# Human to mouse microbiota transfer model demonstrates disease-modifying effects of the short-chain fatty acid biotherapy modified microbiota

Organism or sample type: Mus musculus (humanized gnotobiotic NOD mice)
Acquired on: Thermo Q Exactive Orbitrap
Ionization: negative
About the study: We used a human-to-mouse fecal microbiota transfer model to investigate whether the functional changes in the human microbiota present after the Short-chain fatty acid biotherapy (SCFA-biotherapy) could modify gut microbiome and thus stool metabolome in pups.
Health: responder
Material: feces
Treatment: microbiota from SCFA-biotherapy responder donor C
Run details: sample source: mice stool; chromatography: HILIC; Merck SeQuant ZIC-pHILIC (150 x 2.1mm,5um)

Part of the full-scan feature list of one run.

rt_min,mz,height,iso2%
16.63,288.072,2.8e5,-
16.63,176.986,2.6e5,-
16.66,133.022,2.6e5,-
16.67,138.941,9.7e5,-
16.67,141.974,3.3e5,-
16.67,331.162,2.7e5,-
16.69,90.971,1.4e6,-
16.70,236.861,2.0e6,-
16.70,182.931,1.0e6,-
16.70,317.969,3.5e5,-
16.72,198.905,2.2e6,-
16.72,172.917,1.5e6,-
16.72,139.503,1.2e6,-
16.72,154.915,1.1e6,-
16.72,219.992,3.8e5,-
16.72,336.818,3.3e5,-
16.73,220.887,1.6e6,-
16.73,260.041,9.1e5,-
16.73,217.005,7.8e5,-
16.73,204.913,3.8e5,-
16.75,331.126,5.4e5,-
16.75,198.041,2.9e5,-
16.75,227.020,2.5e5,-
16.76,541.116,2.9e5,-
16.78,193.035,1.4e6,-
16.78,451.328,9.8e5,-
16.78,713.473,6.0e5,-
16.78,489.302,5.4e5,-
16.78,488.308,4.7e5,-
16.78,298.862,3.8e5,-
16.78,677.496,3.6e5,-
16.79,273.061,7.1e5,-
16.81,260.905,8.0e5,-
16.81,216.916,6.9e5,-
16.81,229.046,4.1e5,-
16.81,255.075,3.4e5,-
16.81,200.903,3.2e5,-
16.81,194.997,3.1e5,-
16.81,739.497,3.1e5,-
16.82,217.119,2.3e6,-
16.82,238.859,4.4e5,-
16.82,254.862,3.6e5,-
16.82,161.952,3.3e5,-
16.84,162.947,9.1e5,-
16.84,156.952,2.5e5,-
16.85,487.305,1.5e6,-
16.85,145.014,6.3e5,-
16.87,118.958,1.2e6,-
16.87,283.081,5.4e5,-
16.87,715.471,2.5e5,-
16.89,279.017,7.9e5,-
16.90,276.853,2.8e5,-
16.92,179.056,1.3e6,-
16.92,287.052,8.9e5,-
16.92,394.184,4.2e5,-
16.92,224.056,2.8e5,-
16.93,544.188,3.9e5,-
16.93,241.002,3.4e5,-
16.95,446.189,3.5e5,-
16.96,503.161,1.5e6,-
16.96,317.218,4.4e5,-
16.96,345.027,4.2e5,-
16.96,189.051,3.9e5,-
16.96,362.051,2.7e5,-
16.98,253.038,1.7e6,-
16.98,455.189,4.5e5,-
16.98,327.108,3.3e5,-
16.98,452.332,3.2e5,-
16.99,307.072,2.8e6,-
16.99,247.130,1.1e6,-
16.99,217.035,6.3e5,-
16.99,635.206,2.9e5,-
17.01,225.099,3.1e5,-
17.01,418.182,2.7e5,-
17.01,247.046,2.5e5,-
17.02,275.088,7.8e5,-
17.02,263.114,7.3e5,-
17.02,493.013,4.3e5,-
17.02,504.165,4.0e5,-
17.04,118.958,1.0e6,-
17.04,277.140,8.6e5,-
17.04,455.058,7.3e5,-
17.04,397.209,4.2e5,-
17.04,439.084,3.7e5,-
17.05,393.058,2.3e6,19
17.07,377.085,1.2e6,-
17.07,317.096,9.9e5,-
17.07,340.132,8.2e5,-
17.07,711.210,7.1e5,-
17.07,513.329,6.4e5,-
17.07,317.075,4.9e5,-
17.07,390.145,4.8e5,-
17.07,953.451,4.6e5,-
17.07,360.134,4.4e5,-
17.07,991.406,3.6e5,-
17.08,131.082,3.0e5,-
17.11,673.255,2.3e6,13
17.11,90.971,1.7e6,-
17.11,657.281,8.8e5,-
17.11,405.070,4.1e5,-
17.11,351.039,4.0e5,-
17.11,353.123,3.8e5,-
17.11,477.039,2.8e5,-
17.11,749.165,2.7e5,-
17.11,712.212,2.6e5,-
17.13,299.136,1.2e6,-
17.13,261.072,5.8e5,-
17.13,695.236,4.3e5,-
17.13,421.075,3.1e5,-
17.14,515.124,9.7e5,-
17.14,259.023,9.6e5,-
17.14,347.121,6.5e5,-
17.16,317.206,1.0e6,-
17.16,387.060,9.9e5,-
17.16,232.046,3.1e5,-
17.16,419.178,2.9e5,-
17.17,665.214,7.3e5,-
17.17,450.209,7.0e5,-
17.17,389.131,4.4e5,-
17.17,267.016,2.7e5,-
17.19,333.142,8.1e5,-
17.19,291.156,6.1e5,-
17.20,389.167,8.7e5,-
17.20,191.019,4.6e5,-
17.20,740.494,4.0e5,-
17.20,336.094,3.8e5,-
17.20,372.104,3.6e5,-
17.20,95.980,2.5e5,-
17.22,400.147,9.8e5,-
17.22,322.078,9.8e5,-
17.22,317.185,9.2e5,-
17.22,262.972,6.3e5,-
17.25,325.107,7.3e5,-
17.25,438.125,5.0e5,-
17.30,380.077,6.7e5,-
17.31,451.191,4.7e5,-
17.33,139.003,4.0e5,-
17.34,239.056,1.2e6,-
17.34,345.108,3.3e5,-
17.36,276.072,7.1e5,-
17.36,289.093,3.8e5,-
17.36,247.057,2.6e5,-
17.37,185.009,2.0e6,-
17.37,203.056,2.9e5,-
17.39,351.098,9.7e5,-
17.39,96.970,8.0e5,-
17.39,226.035,7.0e5,-
17.40,275.136,1.2e6,-
17.43,461.188,5.5e5,-
17.45,179.056,1.2e6,-
17.45,190.051,3.9e5,-
17.45,307.060,3.0e5,-
17.45,411.107,2.5e5,-
17.47,95.986,8.3e5,-
17.47,398.192,5.3e5,-
17.51,381.108,2.7e6,-
17.51,328.079,3.0e5,-
17.51,261.146,3.0e5,-
17.53,178.072,1.2e6,-
17.53,278.045,5.6e5,-
17.53,341.109,3.6e5,-
17.54,307.013,4.8e5,-
17.54,251.140,3.0e5,-
17.54,198.041,2.6e5,-
17.56,424.195,4.1e5,-
17.57,335.062,2.7e5,-
17.59,275.088,9.3e5,-
17.62,188.020,4.2e5,-
17.62,436.193,3.3e5,-
17.64,340.125,2.6e5,-
17.65,456.136,6.7e5,-
17.68,319.162,1.9e6,3
17.68,203.104,1.2e6,-
17.70,233.114,3.3e5,-
17.70,258.062,2.9e5,-
17.73,305.034,1.6e6,-
17.73,213.007,6.8e5,-
17.73,333.141,5.5e5,-
17.73,270.061,2.6e5,-
17.74,295.049,2.7e5,-
17.78,261.073,3.5e5,-
17.81,318.131,2.6e5,-
17.84,241.012,2.6e6,-
17.84,260.125,3.4e5,-
17.85,387.060,1.2e6,-
17.85,370.070,3.7e5,-
17.87,305.147,6.6e5,-
17.88,377.168,5.0e5,-
17.88,259.046,3.4e5,-
17.88,205.035,3.4e5,-
17.88,476.187,2.7e5,-
17.90,369.067,2.8e6,-
17.90,379.093,5.9e5,-
17.90,246.062,5.2e5,-
17.90,405.071,5.1e5,-
17.95,203.056,2.6e5,-
17.96,178.965,4.7e5,-
17.96,193.050,2.5e5,-
17.98,152.986,4.9e5,-
17.99,262.057,1.7e6,-
17.99,263.041,6.1e5,-
17.99,249.004,2.7e5,-
18.01,386.084,2.8e5,-
18.02,380.076,9.3e5,-
18.12,479.199,1.3e6,6
18.12,231.051,3.8e5,-
18.12,189.088,3.2e5,-
18.13,225.007,1.8e6,5
18.15,219.051,3.3e5,-
18.16,243.018,1.6e6,-
18.23,339.087,3.5e5,11
18.23,359.124,3.5e5,-
18.23,270.062,3.0e5,-
18.24,381.108,1.2e6,-
18.26,514.324,1.1e6,-
18.27,96.960,1.4e6,-
18.29,244.166,9.3e5,-
18.34,217.976,3.4e5,-
18.37,168.981,1.9e6,6
18.40,467.026,1.1e6,-
18.40,357.139,8.9e5,-
18.40,241.002,6.3e5,-
18.41,233.010,7.5e5,-
18.43,189.040,4.5e5,-
18.43,515.327,3.1e5,-
18.45,244.046,1.0e6,-
18.45,154.014,4.2e5,-
18.45,297.064,3.2e5,-
18.45,253.002,2.8e5,-
18.60,96.969,6.8e5,-
18.60,205.035,4.8e5,-
18.60,286.024,4.8e5,-
18.62,129.019,4.1e5,-
18.62,419.131,3.7e5,-
18.63,173.009,1.4e6,-
18.63,268.046,7.5e5,-
18.63,281.032,5.7e5,-
18.63,188.056,3.5e5,-
18.66,232.046,3.8e5,-
18.70,182.997,9.7e5,5
18.70,248.041,3.9e5,-
18.70,286.056,3.4e5,-
18.70,256.046,2.6e5,-
18.71,222.992,5.5e5,-
18.71,208.976,3.5e5,-
18.71,111.009,3.2e5,-
18.71,305.063,2.9e5,-
18.71,358.090,2.7e5,-
18.73,220.976,2.1e6,2
18.73,279.018,1.3e6,5
18.73,465.115,3.1e5,-
18.74,390.115,1.0e6,6
18.74,157.014,9.4e5,-
18.74,88.988,6.9e5,-
18.74,223.025,3.9e5,-
18.74,354.083,3.3e5,-
18.74,235.046,2.9e5,-
18.76,260.041,6.2e5,-
18.76,234.992,3.4e5,-
18.77,216.909,6.9e5,-
18.77,265.002,3.0e5,-
18.79,118.942,1.9e6,-
18.79,194.927,1.2e6,-
18.79,152.917,7.8e5,-
18.79,98.956,5.7e5,-
18.79,158.934,4.5e5,-
18.79,224.056,3.9e5,-
18.79,313.068,3.9e5,20
18.79,355.033,2.7e5,-
18.80,285.028,4.9e5,-
18.82,96.970,6.6e5,-
18.83,264.018,4.3e5,-
18.83,376.100,3.2e5,-
18.91,255.018,3.2e5,-
19.01,140.966,3.8e5,-
19.08,317.051,1.1e6,-
19.10,349.161,7.8e5,-
19.10,344.073,6.8e5,-
19.10,238.987,3.7e5,-
19.10,497.209,3.6e5,6
19.21,381.108,5.0e5,7
19.23,210.992,1.2e6,5
19.30,295.049,4.0e5,8
19.30,254.982,3.9e5,-
19.40,261.007,1.1e6,-
19.40,96.970,6.2e5,-
19.41,298.024,5.2e5,-
19.46,254.013,9.4e5,5
19.49,317.146,5.5e5,-
19.63,168.981,4.6e5,-
19.63,197.009,2.7e5,-
19.65,514.324,1.1e6,-
19.65,96.970,6.2e5,-
19.65,231.992,2.8e5,-
19.66,302.052,2.7e6,3
19.79,487.305,9.5e5,-
19.84,298.024,6.5e5,-
19.87,320.978,8.2e5,-
19.89,227.020,5.1e5,-
19.95,313.156,2.7e5,-
19.98,234.992,2.8e5,-
20.08,96.970,5.7e5,-
20.11,288.036,2.4e6,2
20.14,184.976,5.0e5,-
20.15,451.022,2.6e5,10
20.17,250.987,2.7e5,-
20.19,96.970,5.6e5,-
20.23,274.990,2.5e5,-
20.28,265.997,4.0e5,-
20.30,261.007,2.0e6,5
20.39,231.992,4.4e5,-
20.44,307.151,1.3e6,-
20.50,334.035,5.2e5,-
20.53,397.103,7.5e5,-
20.55,338.172,2.6e5,-
20.67,96.970,6.2e5,-
20.67,236.971,2.6e5,-
20.71,300.156,3.8e5,-
20.74,399.236,7.3e5,5
20.74,479.199,3.4e5,-
20.80,409.220,4.5e5,-
20.80,241.002,2.8e5,-
20.82,245.012,8.8e5,3
20.82,96.970,6.0e5,-
20.85,201.136,2.9e5,-
20.88,344.182,7.3e5,3
20.88,411.236,3.2e5,-
20.93,429.247,4.4e5,-
20.96,203.140,4.3e5,-
20.96,740.494,3.2e5,-
20.97,351.203,6.1e5,-
20.97,381.213,3.3e5,-
20.97,713.473,3.2e5,-
20.99,489.303,3.5e5,-
21.04,326.172,6.4e5,-
21.04,467.223,3.4e5,-
21.05,96.970,5.9e5,-
21.07,398.193,4.2e5,-
21.07,386.193,3.4e5,-
21.08,427.230,5.5e5,-
21.10,327.204,8.8e5,-
21.13,416.204,4.1e5,7
21.27,345.178,2.7e5,-
21.30,161.093,2.9e5,-
21.35,432.198,1.7e6,4
21.35,342.167,1.0e6,3
21.37,435.209,3.2e5,-
21.40,96.970,5.4e5,-
21.40,237.124,3.0e5,-
21.43,244.166,3.4e5,-
21.45,131.082,6.9e5,-
21.49,227.115,4.9e5,-
21.54,287.136,4.9e5,-
21.57,339.129,3.8e5,8
21.70,96.970,5.5e5,-
21.70,220.976,2.7e5,-
21.73,134.895,3.1e5,-
21.78,116.928,1.0e6,-
21.81,194.906,3.9e5,-
22.11,183.125,4.8e5,-
22.14,335.157,2.6e5,-
22.19,451.328,4.6e5,-
22.19,185.090,3.8e5,-
22.22,219.066,7.1e5,-
22.22,203.089,2.9e5,16
22.33,172.958,4.7e5,-
22.62,96.960,6.0e5,-
22.68,330.980,4.7e5,10
22.68,164.986,2.7e5,-
23.46,131.082,7.2e5,-
23.46,229.062,3.5e5,-
23.47,183.112,4.3e5,-
23.49,195.086,4.1e5,-
25.98,190.919,3.9e5,-
26.05,148.962,3.5e5,-
26.14,134.961,5.1e5,-
26.32,164.939,3.7e5,-
26.37,232.896,2.5e5,-
26.56,156.943,1.7e6,-
26.59,256.890,4.6e5,-
26.95,222.915,6.4e5,-
26.98,262.907,2.8e5,-
27.07,146.966,1.4e6,-
27.07,167.932,7.6e5,-
27.07,169.929,2.5e5,-
27.12,293.176,2.6e6,-
27.12,98.967,7.2e5,-
27.12,236.105,7.2e5,-
27.12,188.897,2.6e5,-
27.14,96.970,2.0e6,-
27.14,208.934,1.3e6,-
27.14,98.025,6.8e5,-
27.14,125.035,5.1e5,-
27.14,111.020,4.6e5,-
27.14,99.020,4.1e5,-
27.14,108.020,3.4e5,-
27.14,171.139,2.9e5,-
27.14,114.019,2.8e5,-
27.14,96.009,2.6e5,-
27.15,235.953,1.9e6,-
